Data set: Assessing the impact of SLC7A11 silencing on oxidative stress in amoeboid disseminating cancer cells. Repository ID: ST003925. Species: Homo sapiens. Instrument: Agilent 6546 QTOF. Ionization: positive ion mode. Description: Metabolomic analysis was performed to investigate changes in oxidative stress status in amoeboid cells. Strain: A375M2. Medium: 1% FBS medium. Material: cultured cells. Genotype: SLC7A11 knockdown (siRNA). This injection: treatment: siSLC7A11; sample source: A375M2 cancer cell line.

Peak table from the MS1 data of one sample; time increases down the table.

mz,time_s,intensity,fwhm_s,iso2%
425.285,1084,8.3e3,7,-
300.288,1084,6.5e3,9,-
528.268,1084,4.6e3,6,-
539.243,1085,1.8e4,7,-
381.259,1085,1.2e4,8,-
249.181,1085,6.7e3,7,-
385.340,1085,6.6e3,6,-
935.446,1085,6.2e3,6,-
434.228,1086,7.3e3,25,-
621.297,1087,7.0e3,34,-
520.249,1088,1.1e4,6,-
268.298,1088,7.3e3,6,-
217.103,1088,6.7e3,67,-
448.252,1088,6.6e3,13,-
469.180,1088,5.7e3,17,-
451.170,1089,1.1e4,6,-
526.289,1089,8.0e3,6,-
516.303,1089,8.0e3,14,-
572.328,1089,7.9e3,18,-
494.321,1089,7.8e3,8,-
548.270,1089,6.1e3,7,-
643.278,1089,5.5e3,26,-
1069.784,1089,5.3e3,51,-
550.346,1090,7.5e3,18,-
303.154,1090,7.2e3,15,-
432.241,1090,5.2e3,59,-
312.360,1091,1.3e4,5,-
367.365,1091,7.0e3,6,-
337.160,1092,9.7e3,14,-
475.362,1092,5.0e3,7,-
365.111,1093,8.0e3,6,-
879.515,1093,5.8e3,6,-
383.122,1093,4.8e3,7,-
286.879,1094,6.4e3,126,-
332.884,1094,4.6e3,14,-
601.249,1095,1.7e4,7,-
283.261,1095,1.3e4,7,-
381.128,1095,5.4e3,6,-
525.284,1095,5.1e3,47,-
556.374,1095,4.9e3,14,-
303.061,1095,4.8e3,7,-
337.102,1096,2.2e4,6,-
523.211,1096,9.2e3,7,-
340.355,1096,7.1e3,5,-
422.260,1096,7.0e3,6,-
546.253,1096,6.4e3,6,-
427.386,1096,5.7e3,5,-
241.176,1096,5.5e3,5,-
149.058,1096,5.4e3,4,-
147.079,1097,2.2e4,5,-
400.340,1097,1.8e4,5,-
524.271,1097,1.7e4,6,-
121.027,1097,1.4e4,49,-
502.290,1097,1.3e4,6,-
853.512,1097,9.4e3,6,-
119.085,1097,6.6e3,6,-
355.082,1097,5.3e3,4,-
391.142,1097,4.7e3,5,-
416.273,1098,1.2e4,41,-
839.283,1098,6.9e3,7,-
453.370,1098,6.2e3,7,-
484.372,1098,5.4e3,4,-
121.038,1098,5.1e3,39,-
339.176,1099,1.8e4,16,-
483.195,1099,5.9e3,9,-
415.300,1099,5.6e3,42,-
393.287,1099,5.3e3,11,-
322.344,1099,5.3e3,18,-
599.234,1100,9.2e3,5,-
533.363,1100,5.7e3,11,-
661.269,1100,5.1e3,7,-
555.391,1101,1.4e4,37,-
408.291,1101,9.0e3,4,-
409.292,1101,4.8e3,3,-
943.655,1102,2.0e4,64,-
407.165,1102,1.3e4,5,-
821.513,1102,8.5e3,55,-
360.338,1102,4.7e3,5,-
270.314,1102,4.7e3,7,-
282.277,1103,1.7e4,23,-
302.142,1103,8.8e3,19,-
277.178,1103,6.6e3,9,-
482.253,1103,6.6e3,18,-
673.205,1103,5.4e3,5,-
437.341,1103,4.6e3,9,-
221.115,1103,4.5e3,14,-
1054.817,1103,4.5e3,22,-
372.363,1104,1.3e4,18,-
381.144,1104,5.6e3,6,-
443.418,1104,5.0e3,4,-
251.235,1104,4.9e3,32,-
389.170,1105,8.0e3,6,-
373.366,1105,6.0e3,14,-
315.154,1105,5.6e3,9,-
431.238,1106,1.6e4,56,-
365.191,1106,7.3e3,7,-
821.522,1106,4.9e3,7,-
340.178,1106,4.9e3,15,-
1069.800,1106,4.9e3,31,-
423.196,1107,2.3e4,10,-
